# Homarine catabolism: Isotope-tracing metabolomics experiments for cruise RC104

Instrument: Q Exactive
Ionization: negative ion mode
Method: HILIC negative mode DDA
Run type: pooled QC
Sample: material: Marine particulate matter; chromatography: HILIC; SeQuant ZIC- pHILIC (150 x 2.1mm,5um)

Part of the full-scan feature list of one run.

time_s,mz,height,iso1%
1404,227.0571,2.5e4,-
1404,156.9073,1.8e4,-
1405,222.9292,5.2e4,-
1405,211.2790,3.9e4,-
1405,215.0678,2.7e4,-
1405,170.0463,2.5e4,-
1405,193.0358,2.0e4,-
1405,168.9601,2.0e4,-
1406,193.9723,3.0e4,-
1406,262.0943,2.2e4,-
1407,185.0824,3.2e4,-
1407,112.0584,2.8e4,-
1407,119.0431,2.5e4,-
1407,271.0947,2.2e4,-
1407,260.0786,1.7e4,-
1408,186.0776,8.5e4,-
1408,172.0618,7.4e4,-
1408,173.0823,6.9e4,-
1408,191.0930,4.5e4,-
1408,211.9116,3.7e4,-
1408,183.0667,3.4e4,-
1408,200.0933,2.9e4,-
1408,175.0251,2.3e4,-
1408,248.0785,1.8e4,-
1409,156.0556,3.9e4,-
1409,106.0157,3.5e4,-
1409,80.0127,3.1e4,-
1409,124.0585,3.0e4,-
1409,132.0304,2.6e4,-
1409,117.0288,2.6e4,-
1409,229.0837,2.1e4,-
1409,143.0701,2.1e4,-
1409,271.9002,2.0e4,-
1409,128.0090,1.7e4,-
1409,160.0142,1.6e4,-
1410,241.0837,2.8e4,-
1410,150.0491,2.1e4,-
1412,163.0695,2.9e4,-
1412,255.0996,2.7e4,-
1412,186.0664,2.6e4,-
1412,93.0163,1.7e4,-
1413,178.0724,5.2e4,-
1413,123.0663,4.1e4,-
1413,152.0818,4.0e4,-
1413,169.0509,3.8e4,-
1413,258.0993,3.6e4,-
1413,250.0941,3.0e4,-
1413,201.0410,2.6e4,-
1413,61.0038,2.6e4,-
1413,242.1042,2.5e4,-
1413,131.0238,2.4e4,-
1413,134.0541,2.0e4,-
1413,181.0358,1.9e4,-
1414,151.0376,3.2e4,-
1414,162.0411,2.5e4,-
1414,210.0777,2.5e4,-
1414,210.0513,2.4e4,-
1414,125.0456,2.0e4,-
1414,215.0929,1.8e4,-
1414,82.9596,1.8e4,-
1414,123.6873,1.7e4,-
1416,230.1041,2.5e4,-
1417,106.0158,5.0e4,-
1417,149.0821,3.1e4,-
1417,145.0241,2.0e4,-
1417,192.0517,2.0e4,-
1418,158.0713,3.5e4,-
1418,171.0302,2.6e4,-
1418,157.0108,2.0e4,-
1419,224.0672,2.4e4,-
1419,110.0711,2.0e4,-
1420,138.9132,3.5e4,-
1420,146.0461,3.1e4,-
1420,134.0432,2.7e4,-
1420,121.9983,2.6e4,-
1420,212.2370,2.3e4,-
1420,162.0492,2.0e4,-
1421,106.0477,4.7e4,-
1421,114.0296,3.7e4,-
1422,119.0601,6.2e4,-
1422,161.0822,5.5e4,-
1422,234.0991,3.4e4,-
1422,151.0331,3.0e4,-
1422,149.0709,2.9e4,-
1422,255.0996,2.4e4,-
1424,259.0945,2.7e4,-
1424,147.0384,2.6e4,-
1424,141.0487,2.5e4,-
1424,108.0320,2.3e4,-
1424,106.0285,2.3e4,-
1424,283.6314,2.2e4,-
1425,134.9599,5.5e4,-
1425,117.0292,3.6e4,-
1426,190.9178,4.3e4,-
1427,112.9843,2.7e4,-
1427,112.0584,2.4e4,-
1428,106.0158,5.6e4,-
1428,125.0456,3.8e4,-
1428,166.0533,2.6e4,-
1430,155.0350,3.0e4,-
1430,229.0838,2.5e4,-
1430,221.1037,2.1e4,-
1430,138.0548,2.0e4,-
1431,185.0558,3.4e4,-
1431,260.0786,2.9e4,-
1432,167.0645,4.7e4,-
1432,146.0460,4.5e4,-
1432,93.0190,4.4e4,-
1432,110.0710,3.3e4,-
1432,211.0466,2.6e4,-
1432,121.0142,2.6e4,-
1432,152.0342,2.5e4,-
1432,192.0883,2.3e4,-
1433,117.0290,4.6e4,-
1433,80.0127,3.5e4,-
1433,135.9815,2.2e4,-
1433,158.0561,2.1e4,-
1434,122.0711,5.7e4,-
1435,200.0569,7.7e4,-
1435,185.0459,6.2e4,-
1435,184.0619,5.9e4,-
1435,233.0674,4.8e4,-
1435,145.0396,4.5e4,-
1435,226.0727,4.1e4,-
1435,148.0617,3.3e4,-
1435,137.0473,2.5e4,-
1436,133.0588,7.3e4,-
1436,106.0157,6.5e4,-
1436,204.0770,4.1e4,-
1436,151.0695,3.9e4,-
1436,82.0478,3.6e4,-
1436,115.0217,2.5e4,-
1436,143.0702,2.5e4,-
1437,181.0357,5.6e4,-
1437,165.0488,5.4e4,-
1437,162.0775,4.8e4,-
1437,195.0879,4.2e4,-
1437,140.0534,3.9e4,-
1437,229.0725,3.8e4,-
1437,227.0569,3.4e4,-
1437,131.0238,3.3e4,-
1437,259.0945,2.9e4,-
1437,241.0838,2.9e4,-
1437,123.0317,2.8e4,-
1437,242.0678,2.7e4,-
1437,141.0195,2.3e4,-
1438,61.0361,6.8e4,-
1439,132.0303,3.3e4,-
1439,222.0625,3.2e4,-
1439,208.0833,2.5e4,-
1439,68.9969,2.0e4,-
1440,89.9795,8.8e4,-
1440,192.0770,6.5e4,-
1440,194.0676,4.1e4,-
1440,125.0537,4.0e4,-
1440,112.0584,3.2e4,-
1441,106.0157,7.8e4,-
1441,111.9877,6.0e4,-
1441,102.9874,5.4e4,-
1441,137.0708,4.6e4,-
1441,129.0657,4.2e4,-
1441,120.0316,3.6e4,-
1441,161.0539,3.3e4,-
1441,149.0821,3.2e4,-
1441,95.0318,3.1e4,-
1441,61.0256,3.0e4,-
1441,121.0588,2.8e4,-
1441,109.0281,2.4e4,-
1444,141.0487,3.3e4,-
1444,260.0786,3.3e4,-
1445,159.0400,6.3e4,-
1445,211.2789,4.3e4,-
1445,211.0619,3.9e4,-
1445,129.0908,3.8e4,-
1445,63.9994,3.6e4,-
1445,162.0492,2.7e4,-
1445,131.0085,2.6e4,-
1446,131.0449,7.6e4,-
1446,211.0829,4.7e4,-
1446,99.9877,4.4e4,-
1446,201.0409,3.8e4,-
1446,98.0108,3.0e4,-
1446,118.0285,2.8e4,-
1446,112.9842,2.5e4,-
1446,200.0933,2.2e4,-
1447,215.0091,5.9e4,-
1447,246.0992,3.9e4,-
1447,151.0331,3.5e4,-
1447,239.0780,3.5e4,-
1448,109.9983,3.8e4,-
1448,121.9983,3.7e4,-
1448,85.9903,3.7e4,-
1448,262.0942,3.2e4,-
1449,106.0158,6.9e4,-
1449,131.9902,5.7e4,-
1449,106.0478,4.6e4,-
1449,184.0354,4.4e4,-
1449,119.0476,3.5e4,-
1449,198.9553,3.5e4,-
1449,151.0695,3.4e4,-
1449,224.0782,2.9e4,-
1450,174.0775,4.2e4,-
1450,170.0463,2.8e4,-
1450,174.9734,2.5e4,-
1451,155.0087,3.2e4,-
1451,115.0217,3.1e4,-
1451,214.9330,3.1e4,-
1452,228.0694,3.8e4,-
1452,82.0478,3.8e4,-
1454,61.0184,9.1e4,-
1454,111.0380,4.2e4,-
1454,152.0342,3.7e4,-
1456,164.0567,4.7e4,-
1456,231.0881,4.3e4,-
1456,162.0411,4.3e4,-
1456,124.0584,4.0e4,-
1456,112.0584,3.7e4,-
1456,179.0647,3.5e4,-
1456,227.0571,3.5e4,-
1456,135.0428,2.8e4,-
1456,115.0055,2.7e4,-
1457,238.9480,7.3e4,-
1457,83.0318,6.3e4,-
1457,165.0659,5.0e4,-
1457,186.0512,4.6e4,-
1457,133.0144,3.9e4,-
1457,193.0358,3.8e4,-
1457,96.9761,2.8e4,-
1458,106.0158,8.7e4,-
1458,183.0514,5.7e4,-
1458,124.9979,5.3e4,-
1458,120.0271,5.0e4,-
1458,192.0518,4.7e4,-
1458,236.0784,4.7e4,-
1458,280.9052,4.6e4,-
1458,145.0243,4.0e4,-
1458,225.0623,3.8e4,-
1458,145.0144,3.5e4,-
1458,152.0090,3.3e4,-
1458,151.0375,3.1e4,-
1459,73.0394,4.1e4,-
1459,220.0720,3.0e4,-
1460,70.0285,4.1e4,-
1461,121.0282,5.7e4,-
1461,260.0786,4.2e4,-
1462,131.0448,8.4e4,-
1462,106.0156,8.3e4,-
1462,244.0835,7.0e4,-
1462,204.0883,4.6e4,-
1462,124.0221,4.5e4,-
1464,146.0541,5.2e4,-
1464,75.0267,4.6e4,-
1464,155.0087,4.0e4,-
1464,239.9228,3.5e4,-
1465,109.0223,6.3e4,-
1465,182.0272,6.2e4,-
1465,128.0089,4.7e4,-
1465,121.0143,4.6e4,-
1465,74.0189,3.8e4,-
1465,142.0134,3.8e4,-
1465,137.0472,3.5e4,-
1466,126.0660,7.5e4,-
1466,158.0462,6.0e4,-
1466,115.0289,5.9e4,-
1466,176.0649,4.5e4,-
1466,216.0521,3.9e4,-
1467,189.9575,7.9e4,-
1468,210.0513,7.6e4,-
1468,99.0074,7.4e4,-
1468,98.0427,6.4e4,-
1468,81.9897,6.4e4,-
1468,180.9253,5.5e4,-
1468,196.0355,4.9e4,-
1468,175.0251,4.3e4,-
1469,92.0492,8.0e4,-
1469,84.0441,7.5e4,-
1469,199.0617,5.8e4,-
1469,184.0065,5.3e4,-
1470,200.9565,6.8e4,-
1470,143.1066,6.7e4,-
1470,228.0884,6.0e4,-
1470,61.9980,5.6e4,-
1470,129.0544,5.2e4,-
1470,288.8865,5.0e4,-
1471,357.8835,6.8e4,-
1472,108.0441,8.1e4,-
1472,130.0497,5.3e4,-
1472,204.0519,5.0e4,-
1473,147.0552,7.8e4,-
1473,143.0351,7.0e4,-
1473,107.0367,6.3e4,-
1473,295.9224,6.2e4,-
1473,139.0613,6.1e4,-
1473,124.0266,5.6e4,-
1473,186.0511,5.4e4,-
1473,174.0412,4.9e4,-
1474,463.3497,6.1e4,-
1474,419.8668,4.2e4,-
1475,118.0034,9.8e4,-
1475,124.0027,8.2e4,-
1475,136.0392,6.1e4,-
1475,288.9197,5.3e4,-
1476,84.0207,8.7e4,-
1476,157.0607,8.1e4,-
1476,90.9900,7.8e4,-
1476,215.0091,5.7e4,-
1477,142.0399,9.6e4,-
1477,163.4976,5.2e4,-
1478,151.0137,8.3e4,-
1478,117.0445,8.3e4,-
1478,284.4069,8.1e4,-
1478,160.9532,8.0e4,-
1478,230.9235,7.7e4,-
1479,174.0299,8.1e4,-
1479,235.0831,8.0e4,-
1479,169.0244,7.6e4,-
1479,157.0244,7.5e4,-
1479,128.0089,7.0e4,-
1479,233.0673,5.0e4,-
1480,100.0220,7.4e4,-
1480,206.0564,6.6e4,-
1480,108.0077,6.2e4,-
1480,215.0567,6.1e4,-
1481,147.0552,8.7e4,-
1481,163.0250,7.5e4,-
1481,61.0255,6.3e4,-
1481,210.0513,5.7e4,-
1482,139.0613,9.7e4,-
1482,75.0186,9.3e4,-
1482,112.0265,8.9e4,-
1482,171.0401,8.8e4,-
1482,126.0660,8.4e4,-
1482,142.0134,7.8e4,-
1482,108.0383,7.5e4,-
1482,251.9189,7.3e4,-
1482,261.9175,6.4e4,-
1482,165.0659,5.8e4,-
1482,114.0377,5.7e4,-
1482,203.9859,5.7e4,-
1482,162.4230,4.8e4,-
1483,206.0676,9.5e4,-
1483,107.0112,8.6e4,-
1483,244.0834,8.4e4,-
1483,191.0929,6.4e4,-
1484,184.0718,9.5e4,-
1484,192.0769,9.4e4,-
1484,101.9819,7.2e4,-
1484,188.0456,6.5e4,-
1485,496.8362,9.2e4,-
1485,251.4207,9.0e4,-
1486,208.0720,6.4e4,-
1487,198.0512,9.6e4,-
1487,93.0444,9.1e4,-
1488,178.0248,8.9e4,-
1489,500.8147,9.0e4,-
1489,270.9163,7.7e4,-
1489,186.0776,6.3e4,-
1489,109.9846,6.2e4,-
1490,219.0517,7.6e4,-
1491,121.0281,6.3e4,-
1492,160.0618,9.3e4,-
1492,204.0883,7.3e4,-
